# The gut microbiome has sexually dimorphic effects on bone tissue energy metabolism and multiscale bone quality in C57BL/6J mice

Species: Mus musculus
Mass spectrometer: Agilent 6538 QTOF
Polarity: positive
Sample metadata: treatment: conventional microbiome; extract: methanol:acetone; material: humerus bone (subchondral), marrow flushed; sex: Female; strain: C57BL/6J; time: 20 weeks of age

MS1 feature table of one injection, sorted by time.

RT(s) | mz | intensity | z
885 | 166.128 | 1.4e3 | -
885 | 123.007 | 9.6e2 | -
887 | 239.234 | 1.2e3 | -
888 | 285.276 | 1.9e3 | -
890 | 116.973 | 1.6e3 | -
890 | 220.880 | 1.2e3 | -
891 | 193.991 | 1.5e3 | -
891 | 114.918 | 1.3e3 | -
891 | 134.940 | 1.2e3 | -
892 | 114.955 | 1.6e3 | -
892 | 138.994 | 1.5e3 | -
892 | 193.928 | 1.2e3 | -
892 | 1521.958 | 1.1e3 | -
892 | 245.127 | 1.0e3 | -
894 | 240.953 | 1.2e3 | -
894 | 305.148 | 1.2e3 | -
894 | 237.869 | 1.1e3 | -
895 | 116.928 | 1.7e3 | -
895 | 250.174 | 1.4e3 | -
896 | 220.927 | 1.8e3 | -
896 | 126.957 | 1.4e3 | -
896 | 262.918 | 1.2e3 | -
896 | 141.933 | 9.7e2 | -
898 | 114.914 | 1.9e3 | -
898 | 160.176 | 1.7e3 | -
898 | 126.997 | 1.4e3 | -
899 | 102.940 | 1.1e3 | -
900 | 243.936 | 1.0e3 | -
902 | 137.106 | 2.4e3 | -
902 | 291.187 | 9.4e2 | -
903 | 124.959 | 3.4e3 | -
903 | 297.164 | 1.2e3 | -
905 | 215.119 | 1.9e3 | -
905 | 148.110 | 1.4e3 | -
905 | 212.140 | 1.2e3 | -
905 | 140.919 | 1.1e3 | -
906 | 267.261 | 9.9e2 | -
907 | 198.909 | 1.8e3 | -
907 | 134.940 | 1.3e3 | -
907 | 110.056 | 1.1e3 | -
909 | 215.083 | 1.5e3 | -
910 | 114.951 | 1.8e3 | -
910 | 193.923 | 1.2e3 | -
910 | 121.086 | 1.2e3 | -
910 | 116.102 | 1.1e3 | -
911 | 120.964 | 2.7e3 | -
911 | 120.952 | 1.3e3 | -
911 | 320.893 | 9.6e2 | -
914 | 116.973 | 1.5e3 | -
914 | 139.002 | 1.2e3 | -
914 | 250.174 | 9.4e2 | -
915 | 1521.955 | 9.2e2 | -
917 | 143.995 | 2.7e3 | -
917 | 128.948 | 1.2e3 | -
918 | 193.972 | 1.7e3 | -
918 | 240.953 | 1.5e3 | -
918 | 161.981 | 1.3e3 | -
918 | 239.234 | 1.1e3 | -
918 | 204.884 | 8.5e2 | -
919 | 158.972 | 1.4e3 | -
919 | 177.955 | 1.1e3 | -
919 | 160.176 | 1.0e3 | -
919 | 193.991 | 1.0e3 | -
919 | 109.987 | 9.6e2 | -
921 | 301.134 | 1.6e3 | -
921 | 134.093 | 1.4e3 | -
921 | 158.959 | 1.4e3 | -
922 | 141.957 | 2.2e3 | -
922 | 140.915 | 1.3e3 | -
922 | 126.062 | 1.1e3 | -
924 | 108.957 | 3.3e3 | -
924 | 285.271 | 2.1e3 | -
924 | 123.054 | 1.4e3 | -
924 | 243.936 | 1.3e3 | -
924 | 166.128 | 1.2e3 | -
924 | 106.062 | 1.1e3 | -
924 | 120.949 | 7.8e2 | -
925 | 168.951 | 1.7e3 | -
926 | 291.187 | 9.1e2 | -
928 | 184.878 | 2.0e3 | -
928 | 138.994 | 1.6e3 | -
928 | 111.943 | 1.3e3 | -
928 | 148.105 | 1.0e3 | -
930 | 217.097 | 4.5e3 | -
932 | 110.941 | 2.1e3 | -
932 | 297.164 | 9.7e2 | -
933 | 141.953 | 2.4e3 | -
933 | 102.940 | 1.6e3 | -
933 | 110.970 | 1.4e3 | -
933 | 288.918 | 1.4e3 | -
934 | 162.916 | 1.5e3 | -
934 | 126.997 | 1.3e3 | -
934 | 146.077 | 1.0e3 | -
934 | 110.067 | 1.0e3 | -
936 | 231.905 | 2.6e3 | -
936 | 215.083 | 1.6e3 | -
936 | 212.140 | 1.3e3 | -
937 | 105.940 | 2.0e3 | -
937 | 130.978 | 1.5e3 | -
937 | 100.074 | 1.4e3 | -
937 | 139.002 | 1.3e3 | -
937 | 193.991 | 1.1e3 | -
937 | 111.940 | 1.1e3 | -
937 | 238.863 | 8.4e2 | -
939 | 240.953 | 1.7e3 | -
939 | 218.915 | 1.3e3 | -
939 | 164.992 | 1.2e3 | -
939 | 112.987 | 1.0e3 | -
939 | 204.889 | 9.4e2 | -
940 | 256.902 | 1.5e3 | -
940 | 172.089 | 9.4e2 | -
940 | 123.007 | 8.1e2 | -
941 | 109.099 | 1.1e3 | -
941 | 132.899 | 9.6e2 | -
943 | 285.276 | 2.3e3 | -
943 | 152.901 | 1.1e3 | -
944 | 220.932 | 1.8e3 | -
944 | 305.154 | 1.5e3 | -
944 | 220.880 | 1.4e3 | -
944 | 124.152 | 1.1e3 | -
945 | 141.957 | 2.0e3 | -
945 | 148.110 | 1.4e3 | -
945 | 183.971 | 1.1e3 | -
945 | 246.900 | 9.7e2 | -
945 | 324.886 | 9.5e2 | -
947 | 250.174 | 9.5e2 | -
947 | 243.888 | 8.8e2 | -
948 | 120.964 | 2.1e3 | -
948 | 143.991 | 1.8e3 | -
948 | 193.923 | 1.8e3 | -
948 | 120.949 | 1.3e3 | -
948 | 259.108 | 8.8e2 | -
949 | 114.951 | 1.9e3 | -
949 | 220.927 | 1.9e3 | -
949 | 152.115 | 1.7e3 | -
949 | 158.972 | 1.6e3 | -
951 | 148.906 | 1.5e3 | -
951 | 109.987 | 8.7e2 | -
952 | 166.128 | 1.0e3 | -
954 | 256.902 | 1.3e3 | -
954 | 193.972 | 1.1e3 | -
954 | 204.884 | 9.3e2 | -
956 | 134.093 | 1.5e3 | -
959 | 243.936 | 1.7e3 | -
959 | 161.977 | 1.7e3 | -
959 | 134.940 | 1.4e3 | -
959 | 160.176 | 1.4e3 | -
959 | 236.857 | 9.8e2 | -
960 | 214.136 | 1.8e3 | -
960 | 301.140 | 1.5e3 | -
960 | 250.174 | 1.2e3 | -
962 | 114.914 | 1.9e3 | -
962 | 102.127 | 1.3e3 | -
962 | 276.881 | 1.2e3 | -
963 | 126.965 | 1.5e3 | -
963 | 236.851 | 1.1e3 | -
963 | 295.188 | 1.1e3 | -
963 | 267.261 | 7.8e2 | -
964 | 289.119 | 8.1e2 | -
966 | 134.891 | 2.0e3 | -
966 | 193.923 | 1.5e3 | -
966 | 215.124 | 1.3e3 | -
969 | 132.063 | 2.0e3 | -
969 | 102.940 | 1.6e3 | -
969 | 218.915 | 1.6e3 | -
971 | 305.148 | 1.6e3 | -
971 | 215.083 | 1.1e3 | -
973 | 217.103 | 4.0e3 | -
973 | 324.886 | 7.9e2 | -
974 | 294.896 | 1.8e3 | -
974 | 111.011 | 1.0e3 | -
975 | 138.101 | 5.5e3 | -
975 | 120.964 | 3.3e3 | -
975 | 130.155 | 1.4e3 | -
975 | 114.088 | 1.2e3 | -
977 | 141.953 | 2.8e3 | -
977 | 143.995 | 2.3e3 | -
979 | 123.054 | 2.3e3 | -
979 | 158.972 | 1.8e3 | -
979 | 134.887 | 1.6e3 | -
979 | 116.992 | 1.1e3 | -
979 | 1521.952 | 1.0e3 | -
981 | 319.219 | 1.1e3 | -
981 | 109.099 | 9.8e2 | -
982 | 105.940 | 1.9e3 | -
982 | 301.134 | 1.7e3 | -
982 | 132.099 | 1.4e3 | -
984 | 269.135 | 9.4e2 | -
986 | 297.164 | 1.5e3 | -
988 | 158.959 | 1.8e3 | -
988 | 139.002 | 1.8e3 | -
989 | 141.957 | 2.3e3 | -
989 | 214.136 | 1.2e3 | -
989 | 246.906 | 1.1e3 | -
990 | 240.953 | 1.5e3 | -
990 | 218.915 | 1.3e3 | -
990 | 1559.913 | 1.3e3 | -
990 | 282.897 | 1.3e3 | -
990 | 296.882 | 9.8e2 | -
992 | 231.905 | 1.9e3 | -
